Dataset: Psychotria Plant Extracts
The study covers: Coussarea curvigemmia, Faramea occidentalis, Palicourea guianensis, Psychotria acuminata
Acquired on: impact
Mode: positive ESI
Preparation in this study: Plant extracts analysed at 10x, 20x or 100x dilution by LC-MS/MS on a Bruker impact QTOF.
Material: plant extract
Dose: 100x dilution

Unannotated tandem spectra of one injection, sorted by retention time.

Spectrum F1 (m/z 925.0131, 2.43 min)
mz	923.0081	922.0113	789.9904	679.9831	678.9745	677.9762	657.9752	565.9633	453.9489	321.9288
RA	47	100	16	3	8	11	6	10	6	5

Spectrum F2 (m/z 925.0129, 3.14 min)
mz	923.0092	922.0111	921.8837	790.9799	789.9881	678.9797	677.9742	566.9622	565.9713	453.9507
RA	39	100	3	4	17	4	9	3	9	3

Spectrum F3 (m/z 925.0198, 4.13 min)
mz	923.0133	922.0109	790.9957	789.9929	678.9777	677.9751	565.9630	545.9562	543.9616	321.9280
RA	35	100	5	14	5	12	5	4	4	3

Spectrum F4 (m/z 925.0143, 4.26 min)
mz	923.0135	922.0108	789.9904	678.9941	678.9600	677.9673	566.9465	565.9667	453.9474	321.9286
RA	42	100	18	3	5	13	4	6	4	6

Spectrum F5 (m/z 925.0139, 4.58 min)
mz	925.0047	923.0115	922.0090	791.0057	789.9838	678.9835	677.9706	565.9610	433.9424	321.9286
RA	4	37	100	5	18	4	11	7	5	3

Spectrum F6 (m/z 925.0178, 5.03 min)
mz	923.0081	922.0120	790.9927	789.9893	678.9802	677.9770	565.9632	454.9270	451.9553	250.9126
RA	50	100	11	17	4	14	9	4	4	4

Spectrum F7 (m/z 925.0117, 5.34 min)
mz	923.0099	922.0106	790.9894	789.9916	678.9671	677.9738	565.9658	453.9492	341.9348	321.9268
RA	36	100	6	14	4	14	6	4	5	5

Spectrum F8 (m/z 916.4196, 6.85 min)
mz	916.4188	789.9921	501.2293	423.1666	416.1840	319.1409	235.1184	233.0995	198.1511	110.0718
RA	100	19	44	18	31	21	30	26	28	22

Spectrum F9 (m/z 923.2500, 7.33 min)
mz	790.9737	789.9880	677.9771	657.9782	565.9575	545.9493	474.9415	454.9120	453.9569	321.9269
RA	41	95	100	21	48	21	30	20	27	24

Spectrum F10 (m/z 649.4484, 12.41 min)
mz	649.4484	624.5250	573.2432	511.3013	316.2625	226.9573	199.1525	184.8878	129.0956	128.8311
RA	100	6	7	6	6	6	6	5	6	5

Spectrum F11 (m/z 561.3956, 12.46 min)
mz	561.3936	528.9397	525.3479	415.4675	365.3106	359.3361	342.2641	320.8556	220.9379	170.0353
RA	100	6	7	6	6	6	6	6	6	6

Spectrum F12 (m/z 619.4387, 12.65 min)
mz	619.4365	617.1516	584.5385	422.7766	308.2747	269.2339	269.0902	188.1410	174.1393	119.0864
RA	100	7	7	7	8	7	7	7	7	6

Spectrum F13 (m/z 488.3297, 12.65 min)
mz	405.2022	401.1538	396.1507	359.2449	353.2794	288.1942	228.0676	220.7837	217.9596	121.1023
RA	88	88	94	88	98	96	98	92	100	98

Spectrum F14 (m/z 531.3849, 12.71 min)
mz	531.3865	529.3621	479.8122	442.8459	397.4797	311.2493	239.2049	226.9538	211.1731	158.9647
RA	100	3	4	3	4	4	4	7	4	4

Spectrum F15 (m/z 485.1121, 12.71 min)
mz	485.1131	417.6978	416.7424	406.9075	406.3897	398.7942	378.3087	321.2087	269.8945	149.0354
RA	100	57	63	49	49	59	58	51	49	51

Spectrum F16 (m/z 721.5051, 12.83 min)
mz	721.5018	608.8229	519.2801	387.2492	371.1599	367.1732	226.9515	191.8698	158.9622	107.9036
RA	100	12	12	14	14	11	21	11	11	12

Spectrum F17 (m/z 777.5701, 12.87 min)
mz	777.5651	502.2066	473.8714	449.2904	442.8798	440.1685	371.1689	335.8620	226.9507	108.0609
RA	100	11	11	11	10	11	12	10	22	12

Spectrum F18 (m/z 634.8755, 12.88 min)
mz	604.3430	598.9095	581.2473	430.9196	362.8576	337.0375	312.1878	226.9534	158.9642	107.9616
RA	13	15	13	14	14	15	15	100	46	14

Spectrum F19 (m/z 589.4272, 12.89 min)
mz	589.4271	587.5410	587.3506	555.3719	543.3969	540.4177	412.3578	310.6773	175.8510	158.9657
RA	100	5	5	5	5	4	5	4	4	5

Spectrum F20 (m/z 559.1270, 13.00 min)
mz	559.1312	550.4200	497.1428	435.3137	425.1581	410.7786	409.0258	267.0864	159.9608	158.9630
RA	100	3	3	3	3	3	3	3	3	4

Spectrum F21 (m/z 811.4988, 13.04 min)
mz	811.4890	603.3093	535.2802	520.2891	519.2972	317.2041	315.1930	265.9590	226.9521	129.9895
RA	100	12	15	11	24	9	13	13	14	12

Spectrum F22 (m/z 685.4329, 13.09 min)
mz	685.4304	683.4164	619.4125	584.8719	413.2556	373.2046	371.1772	365.7103	233.0850	151.9704
RA	100	11	12	10	17	9	9	10	13	13

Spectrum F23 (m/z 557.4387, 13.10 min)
mz	557.4368	554.3500	475.3974	315.1860	302.2091	301.2092	301.1187	284.2720	216.9329	127.0482
RA	72	9	9	9	13	100	9	12	9	10

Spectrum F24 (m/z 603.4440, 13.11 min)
mz	603.4378	601.4446	562.3572	470.3855	423.1624	410.2992	301.2085	273.0329	229.1395	173.0514
RA	100	10	10	12	12	10	11	12	11	9

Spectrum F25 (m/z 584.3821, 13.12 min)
mz	584.3785	529.4849	474.8291	445.2913	371.1657	339.1710	250.1663	242.9236	226.9523	225.8643
RA	100	9	10	9	14	10	11	11	18	9

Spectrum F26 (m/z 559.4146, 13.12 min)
mz	559.4157	557.4330	557.0901	535.5244	491.3998	436.8395	352.0804	301.2068	301.0427	128.9509
RA	100	24	6	7	6	7	7	15	6	8

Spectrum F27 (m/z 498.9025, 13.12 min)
mz	302.7649	296.7278	249.1851	228.9595	227.9537	226.9509	193.1318	158.9637	156.1400	102.0797
RA	12	11	11	11	14	100	11	45	31	11

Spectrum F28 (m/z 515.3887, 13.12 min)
mz	515.3900	513.4153	376.0955	362.1943	217.1205	206.1820	177.1282	157.8435	130.1334	119.0894
RA	100	37	6	5	6	6	6	8	7	6

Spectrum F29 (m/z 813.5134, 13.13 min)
mz	813.5074	781.7922	535.2814	521.2733	519.2801	430.9201	301.2138	243.0838	226.9454	200.9543
RA	100	12	16	11	30	11	26	18	17	23

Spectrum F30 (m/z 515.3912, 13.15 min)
mz	515.3892	513.4100	513.0174	482.7988	474.4517	418.4954	404.8905	364.3488	329.3318	122.0110
RA	100	16	5	5	6	5	5	5	6	5

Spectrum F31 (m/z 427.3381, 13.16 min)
mz	427.3384	411.2954	392.2512	377.1328	363.0772	345.0424	318.3045	259.2441	214.9440	166.9326
RA	100	5	5	5	6	6	5	8	6	6

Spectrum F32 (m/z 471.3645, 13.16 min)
mz	471.3645	469.3847	469.2722	360.7675	325.7010	293.1558	278.2769	241.9586	177.1122	166.0158
RA	100	14	5	4	3	3	3	3	3	3

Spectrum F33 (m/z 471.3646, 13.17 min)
mz	471.3638	469.3871	404.7622	207.0688	194.9504	173.1167	166.9377	158.9731	144.0768	129.9861
RA	100	39	6	7	7	6	7	7	6	12

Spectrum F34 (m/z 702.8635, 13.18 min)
mz	700.4630	683.1329	633.5948	362.9281	298.9086	286.0127	226.9519	209.0612	158.9639	129.9744
RA	11	7	7	16	7	8	100	7	52	8

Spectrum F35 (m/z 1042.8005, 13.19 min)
mz	685.4468	634.8442	566.8817	431.9256	430.9106	383.3156	362.9257	294.9373	226.9510	158.9632
RA	21	22	29	19	55	30	20	19	100	40

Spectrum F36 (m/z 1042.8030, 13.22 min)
mz	702.8629	685.4231	634.8741	566.8936	498.9041	430.9145	362.9261	294.9393	226.9497	158.9659
RA	15	12	19	18	29	45	35	16	100	26

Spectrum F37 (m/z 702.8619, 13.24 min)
mz	430.9005	380.3283	362.9234	228.9597	227.9593	226.9500	216.9210	158.9645	127.1446	106.9587
RA	12	9	18	9	21	100	10	38	9	11

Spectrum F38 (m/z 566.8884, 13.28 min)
mz	538.0189	533.3295	485.3694	227.9586	226.9520	209.1131	158.9649	158.9406	157.8884	129.9813
RA	11	10	10	9	100	9	74	9	10	13

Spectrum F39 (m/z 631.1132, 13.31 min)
mz	631.1119	629.3188	629.0742	628.4832	362.9247	226.9483	226.8943	223.1652	163.1128	158.9642
RA	60	13	14	13	24	100	14	14	14	62

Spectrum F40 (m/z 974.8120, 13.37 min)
mz	890.0099	566.8979	559.5247	498.9049	430.9142	362.9265	309.1322	294.9411	226.9507	158.9665
RA	10	18	16	21	31	53	9	10	100	27

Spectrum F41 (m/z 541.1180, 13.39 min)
mz	541.1165	463.4788	417.0288	283.2798	282.2766	271.1355	226.9605	216.8949	155.0554	129.9882
RA	100	7	7	6	14	6	14	6	6	7

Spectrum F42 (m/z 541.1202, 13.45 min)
mz	541.1187	427.9538	345.9564	284.0640	252.8778	226.9479	200.9609	158.9682	149.0591	147.0637
RA	100	10	8	9	9	8	10	12	10	9
